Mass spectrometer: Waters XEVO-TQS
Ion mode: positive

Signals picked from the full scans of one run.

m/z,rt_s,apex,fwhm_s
116.971,95,1.0e8,14
117.099,95,9.6e7,14
122.350,95,9.1e7,16
122.414,95,8.3e7,14
116.779,95,8.2e7,14
136.952,95,7.5e7,12
137.080,95,7.5e7,12
137.016,95,7.4e7,12
137.208,95,7.4e7,12
136.888,95,7.4e7,12
116.651,95,7.1e7,14
137.144,95,6.6e7,12
137.336,95,6.5e7,12
137.272,95,6.1e7,12
136.824,95,6.1e7,12
134.198,95,6.1e7,18
136.696,95,6.0e7,12
133.942,95,5.9e7,18
136.760,95,5.9e7,12
122.478,95,5.6e7,14
137.400,95,5.5e7,12
87.191,95,5.5e7,14
136.632,95,4.8e7,12
133.878,95,4.7e7,20
131.893,95,4.5e7,14
132.021,95,4.1e7,16
113.192,95,4.0e7,12
132.213,95,4.0e7,16
137.464,95,3.9e7,12
136.568,95,3.9e7,12
131.957,95,3.9e7,16
113.256,95,3.9e7,12
113.128,95,3.8e7,12
111.399,95,3.8e7,14
113.000,95,3.6e7,12
131.764,95,3.6e7,16
132.341,95,3.5e7,14
112.936,95,3.5e7,14
131.700,95,3.2e7,14
113.064,95,3.2e7,16
113.384,95,3.2e7,18
112.808,95,3.2e7,18
99.231,95,3.2e7,14
113.320,95,3.1e7,14
99.167,95,3.0e7,16
112.872,95,2.9e7,18
129.907,95,2.8e7,16
130.227,95,2.8e7,18
140.410,95,2.8e7,14
98.975,95,2.6e7,16
99.295,95,2.6e7,14
112.680,95,2.6e7,16
129.971,95,2.5e7,20
191.962,95,2.4e7,18
192.154,95,2.4e7,14
131.636,95,2.3e7,16
192.218,95,2.3e7,14
129.779,95,2.3e7,18
131.572,95,2.3e7,14
192.026,95,2.3e7,14
192.346,95,2.1e7,16
191.834,95,2.1e7,8
112.616,95,2.1e7,16
192.090,95,2.0e7,10
118.508,97,1.3e8,18
118.572,97,1.3e8,14
117.483,97,1.2e8,18
117.419,97,1.2e8,14
117.291,97,1.1e8,16
117.355,97,1.0e8,14
117.163,97,1.0e8,14
117.227,97,1.0e8,14
119.212,97,7.6e7,16
119.084,97,7.3e7,16
119.020,97,6.8e7,16
118.636,97,6.5e7,16
118.956,97,6.5e7,16
118.700,97,6.5e7,16
119.340,97,6.1e7,16
119.276,97,6.0e7,16
118.764,97,6.0e7,16
134.006,97,6.0e7,18
134.326,97,5.9e7,18
134.134,97,5.8e7,18
134.070,97,5.7e7,18
134.262,97,5.4e7,18
133.814,97,5.1e7,20
55.937,97,4.9e7,14
133.750,97,4.8e7,18
56.065,97,4.8e7,14
56.001,97,4.7e7,12
87.255,97,4.6e7,12
134.454,97,4.6e7,16
55.873,97,4.5e7,12
87.319,97,4.4e7,12
56.129,97,4.4e7,14
87.383,97,4.4e7,12
56.193,97,4.3e7,12
132.085,97,4.2e7,16
104.547,97,4.2e7,18
55.809,97,4.1e7,12
55.745,97,4.0e7,12
55.681,97,3.9e7,10
133.686,97,3.9e7,20
132.149,97,3.8e7,16
131.829,97,3.8e7,16
132.277,97,3.8e7,12
161.543,97,3.7e7,22
56.257,97,3.6e7,12
132.405,97,3.5e7,12
134.518,97,3.4e7,14
57.922,97,3.2e7,10
57.986,97,3.1e7,12
99.039,97,3.1e7,14
130.035,97,3.0e7,16
57.858,97,3.0e7,10
133.622,97,3.0e7,18
99.103,97,2.9e7,16
87.447,97,2.9e7,12
132.469,97,2.8e7,12
58.242,97,2.7e7,10
98.847,97,2.7e7,14
73.998,97,2.7e7,10
74.190,97,2.6e7,10
102.113,97,2.5e7,14
58.306,97,2.5e7,10
122.542,97,2.5e7,14
73.869,97,2.5e7,12
103.458,97,2.5e7,12
73.934,97,2.5e7,12
102.177,97,2.5e7,18
57.666,97,2.4e7,10
130.292,97,2.4e7,18
74.062,97,2.4e7,12
129.715,97,2.4e7,18
73.805,97,2.3e7,10
74.126,97,2.3e7,12
99.359,97,2.3e7,14
134.582,97,2.3e7,10
102.049,97,2.3e7,16
98.719,97,2.2e7,14
101.985,97,2.2e7,16
101.857,97,2.2e7,16
130.420,97,2.2e7,12
133.558,97,2.0e7,18
104.418,99,1.1e8,22
162.056,99,1.1e8,18
162.120,99,1.1e8,18
161.927,99,1.0e8,18
161.799,99,1.0e8,18
161.992,99,1.0e8,18
162.184,99,1.0e8,18
161.863,99,9.9e7,18
162.248,99,9.8e7,18
162.312,99,9.6e7,18
104.483,99,9.4e7,18
162.376,99,9.1e7,16
162.440,99,8.9e7,14
161.735,99,8.9e7,18
161.671,99,8.8e7,16
162.504,99,7.7e7,14
119.148,99,7.0e7,16
118.828,99,6.6e7,16
118.892,99,6.5e7,16
119.404,99,6.1e7,14
161.607,99,5.9e7,20
162.568,99,5.3e7,14
119.468,99,5.0e7,14
134.390,99,4.5e7,18
162.632,99,3.9e7,12
161.479,99,3.3e7,14
58.114,99,3.3e7,10
58.178,99,3.2e7,10
58.050,99,3.2e7,14
57.730,99,2.8e7,10
57.602,99,2.2e7,10
162.696,99,2.2e7,14
102.241,99,2.1e7,16
120.429,101,4.3e7,16
120.493,101,2.8e7,12
117.611,107,1.3e8,24
117.547,107,1.3e8,24
104.290,107,1.3e8,24
104.226,107,1.3e8,24
104.162,107,1.3e8,24
104.098,107,1.3e8,24
104.034,107,1.3e8,24
103.970,107,1.3e8,24
103.906,107,1.3e8,24
103.842,107,1.3e8,24
103.778,107,1.3e8,24
104.354,107,1.3e8,24
103.714,107,1.3e8,24
103.650,109,1.3e8,24
103.586,109,9.1e7,24
103.522,109,4.2e7,24
117.419,119,6.4e7,16
55.937,119,2.5e7,20
55.809,119,2.4e7,14
55.745,119,2.2e7,10
